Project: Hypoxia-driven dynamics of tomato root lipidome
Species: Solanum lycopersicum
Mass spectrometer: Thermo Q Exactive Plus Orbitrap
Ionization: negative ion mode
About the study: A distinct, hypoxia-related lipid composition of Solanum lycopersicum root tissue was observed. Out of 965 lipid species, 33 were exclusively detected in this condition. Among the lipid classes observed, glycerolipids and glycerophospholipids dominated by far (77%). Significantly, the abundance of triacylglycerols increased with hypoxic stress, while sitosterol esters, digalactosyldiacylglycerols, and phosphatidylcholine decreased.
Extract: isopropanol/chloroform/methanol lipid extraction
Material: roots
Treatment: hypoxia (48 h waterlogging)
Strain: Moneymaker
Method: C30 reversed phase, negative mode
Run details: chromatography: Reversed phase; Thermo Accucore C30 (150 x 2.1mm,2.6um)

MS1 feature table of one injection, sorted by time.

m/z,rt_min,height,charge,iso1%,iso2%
118.9255,22.88,2.9e5,-,-,-
113.0235,22.88,2.2e5,-,-,-
199.8503,22.88,1.7e5,-,-,-
256.9062,22.88,1.6e5,-,-,-
112.9803,22.88,1.6e5,-,-,-
303.8985,22.88,1.5e5,1,26,-
219.8781,22.88,1.5e5,-,-,-
115.9236,22.88,1.3e5,-,-,-
115.9603,22.88,1.3e5,-,-,-
214.9087,22.88,1.2e5,-,-,-
115.9150,22.88,1.1e5,-,-,-
257.9084,22.88,1.1e5,-,-,-
260.8990,22.88,1.0e5,-,-,-
159.0403,22.88,1.0e5,-,-,-
160.9900,22.88,9.6e4,-,-,-
330.8568,22.88,9.6e4,-,-,-
116.9236,22.88,9.6e4,-,-,-
135.8936,22.88,9.0e4,-,-,-
116.9687,22.88,7.8e4,-,-,-
342.8549,22.88,7.4e4,-,-,-
190.8875,22.88,7.4e4,-,-,-
116.9315,22.88,7.3e4,-,-,-
134.9205,22.90,1.8e5,-,-,-
334.8547,22.90,1.3e5,-,-,-
114.9885,22.90,1.2e5,-,-,-
333.8558,22.90,1.2e5,-,-,-
101.9400,22.90,1.0e5,-,-,-
115.8795,22.92,9.7e4,-,-,-
417.8757,22.92,7.1e4,-,-,-
158.9897,22.94,1.0e5,-,-,-
130.9277,22.96,3.0e5,-,-,-
220.8770,22.96,1.6e5,-,-,-
822.6442,22.96,1.0e5,1,61,-
131.0337,22.96,9.8e4,-,-,-
180.9723,22.96,6.9e4,-,-,-
149.9357,22.98,5.6e5,-,-,-
117.9177,22.98,4.6e5,-,-,-
754.6570,22.98,2.4e5,1,55,15
928.7015,22.98,2.2e5,1,52,18
112.9804,22.98,1.7e5,-,-,-
112.9446,22.98,1.6e5,-,-,-
134.9206,22.98,1.6e5,-,-,-
433.3686,22.98,1.4e5,-,-,-
868.6340,22.98,1.3e5,1,51,29
248.9603,22.98,1.3e5,-,-,-
147.9200,22.98,1.2e5,-,-,-
158.9681,22.98,1.2e5,-,-,-
148.9177,22.98,1.1e5,-,-,-
294.9502,22.98,9.8e4,-,-,-
599.5411,23.00,1.4e5,1,43,-
763.6032,23.00,6.8e4,1,39,-
113.0227,23.04,1.6e5,-,-,-
113.9875,23.07,3.7e5,-,-,-
114.9884,23.07,7.9e4,-,-,-
113.0234,23.08,1.2e5,-,-,-
116.9197,23.11,1.6e5,-,-,-
113.0227,23.11,1.2e5,-,-,-
113.9875,23.14,2.9e5,-,-,-
100.9321,23.17,3.4e5,-,-,-
845.6514,23.19,5.5e5,1,63,17
112.9801,23.19,7.9e4,-,-,-
112.9449,23.20,1.2e5,-,-,-
840.6474,23.20,8.7e4,-,-,-
103.0386,23.21,1.3e5,-,-,-
131.9143,23.22,7.5e4,-,-,-
100.9244,23.24,1.5e5,-,-,-
112.9801,23.26,1.6e5,-,-,-
726.6620,23.27,1.0e5,1,48,18
114.9327,23.29,2.9e5,-,-,-
852.6484,23.30,1.5e5,1,56,-
113.0230,23.32,2.1e5,-,-,-
157.0495,23.32,7.6e4,-,-,-
113.9248,23.34,6.2e5,-,-,-
117.9177,23.34,3.5e5,-,-,-
220.8770,23.34,1.3e5,-,-,-
599.5408,23.34,9.7e4,1,50,-
159.0391,23.34,8.2e4,-,-,-
134.8934,23.35,5.9e5,-,-,-
200.8581,23.35,4.9e5,-,-,-
114.9327,23.35,4.5e5,-,-,-
160.9173,23.35,4.1e5,-,-,-
259.9006,23.35,2.9e5,1,6,-
145.9300,23.35,2.3e5,-,-,-
222.8777,23.35,2.0e5,-,-,-
136.8904,23.35,1.8e5,-,-,-
219.8781,23.35,1.5e5,-,-,-
256.9062,23.35,1.4e5,-,-,-
248.9602,23.35,1.2e5,-,-,-
303.8984,23.35,1.2e5,1,21,-
201.8583,23.35,1.1e5,-,-,-
294.9502,23.35,1.1e5,-,-,-
271.0160,23.35,1.1e5,-,-,-
102.9305,23.35,9.9e4,-,-,-
333.8559,23.35,9.5e4,-,-,-
115.9150,23.35,8.9e4,-,-,-
224.8798,23.35,8.8e4,-,-,-
115.9594,23.35,8.5e4,-,-,-
221.8783,23.35,8.4e4,-,-,-
135.8936,23.35,7.9e4,-,-,-
190.8876,23.35,7.8e4,-,-,-
142.9278,23.38,5.9e5,-,-,-
101.9323,23.38,4.0e5,-,-,-
213.9101,23.38,2.9e5,1,14,-
146.9206,23.38,2.7e5,-,-,-
663.5723,23.38,1.8e5,1,51,15
210.9158,23.38,1.4e5,-,-,-
274.8958,23.38,1.4e5,-,-,-
216.8791,23.38,1.4e5,-,-,-
199.8503,23.38,1.1e5,-,-,-
101.9226,23.38,1.1e5,-,-,-
257.9083,23.38,8.1e4,-,-,-
738.6617,23.38,7.9e4,1,45,-
214.9087,23.38,7.7e4,-,-,-
260.8990,23.38,7.4e4,-,-,-
128.9272,23.38,7.0e4,-,-,-
131.9143,23.41,2.5e5,1,6,-
112.9457,23.41,1.9e5,-,-,-
334.8546,23.41,1.2e5,-,-,-
115.8794,23.41,8.2e4,-,-,-
144.8665,23.41,7.0e4,-,-,-
189.9203,23.43,5.3e5,-,-,-
118.9351,23.43,1.5e5,-,-,-
336.8556,23.43,1.4e5,1,17,38
134.9205,23.43,1.4e5,-,-,-
158.9896,23.43,1.1e5,-,-,-
916.7012,23.43,8.4e4,1,59,-
330.8569,23.43,8.4e4,-,-,-
335.8559,23.43,8.2e4,-,-,-
113.9875,23.44,6.3e5,-,-,-
158.9675,23.44,9.9e4,-,-,-
218.8774,23.44,9.5e4,-,-,-
112.9801,23.45,1.9e5,-,-,-
158.9110,23.45,7.9e4,-,-,-
114.9885,23.52,1.4e5,-,-,-
113.0227,23.53,2.2e5,-,-,-
112.9457,23.55,1.9e5,-,-,-
113.9875,23.55,6.1e5,-,-,-
112.9802,23.56,1.7e5,-,-,-
112.9805,23.56,1.7e5,-,-,-
158.9689,23.56,8.9e4,-,-,-
115.9153,23.56,7.0e4,-,-,-
138.0184,23.58,1.7e5,-,-,-
112.9451,23.58,1.7e5,-,-,-
115.8787,23.61,8.4e4,-,-,-
872.6707,23.63,2.2e5,-,-,-
144.9282,23.63,8.2e4,-,-,-
101.9400,23.63,7.4e4,-,-,-
133.9223,23.64,5.6e5,1,9,-
142.9278,23.64,5.5e5,-,-,-
114.9327,23.64,4.6e5,-,-,-
117.9177,23.64,4.3e5,-,-,-
131.9144,23.64,2.4e5,1,14,-
433.3687,23.64,1.3e5,1,36,-
145.9256,23.64,1.2e5,-,-,-
726.6622,23.64,8.9e4,1,45,-
214.9087,23.64,8.9e4,-,-,-
160.9900,23.64,7.6e4,-,-,-
160.9173,23.66,4.0e5,-,-,-
130.9277,23.66,2.7e5,-,-,-
118.9255,23.66,2.3e5,-,-,-
271.0160,23.66,8.6e4,-,-,-
144.9167,23.66,6.9e4,-,-,-
248.9603,23.68,1.2e5,-,-,-
294.9502,23.68,9.0e4,-,-,-
158.9897,23.73,8.4e4,-,-,-
852.6393,23.73,7.1e4,1,61,24
113.0234,23.77,1.4e5,-,-,-
738.6621,23.79,1.6e5,1,49,19
871.6670,23.79,4.1e5,1,60,19
112.9808,23.79,7.8e4,-,-,-
228.9054,23.83,2.8e5,-,-,-
113.9875,23.87,4.0e5,-,-,-
113.0224,23.88,1.6e5,-,-,-
828.6490,23.91,2.2e5,1,59,15
117.9177,23.93,3.1e5,-,-,-
112.9451,23.93,1.4e5,-,-,-
142.9278,23.96,4.3e5,-,-,-
613.5567,23.96,2.9e5,-,-,-
112.9798,23.96,1.8e5,-,-,-
158.9669,23.96,8.7e4,-,-,-
159.0382,23.96,7.6e4,-,-,-
115.9591,23.96,7.2e4,-,-,-
248.9603,23.98,2.4e5,-,-,-
271.0160,23.98,1.2e5,-,-,-
158.9895,23.98,9.3e4,-,-,-
942.7168,24.01,1.5e5,1,64,21
197.9624,24.01,8.1e4,-,-,-
333.8559,24.02,1.4e5,-,-,-
280.8982,24.02,1.3e5,-,-,-
614.5601,24.02,1.3e5,1,38,-
294.9502,24.02,1.2e5,-,-,-
330.8570,24.02,9.7e4,-,-,-
257.9084,24.02,9.2e4,-,-,-
332.8550,24.02,7.4e4,-,-,-
216.8791,24.05,1.2e5,-,-,-
213.9101,24.06,4.1e5,-,-,-
117.9177,24.06,3.7e5,-,-,-
112.9801,24.06,1.9e5,-,-,-
117.9236,24.06,1.4e5,-,-,-
214.9087,24.06,1.2e5,-,-,-
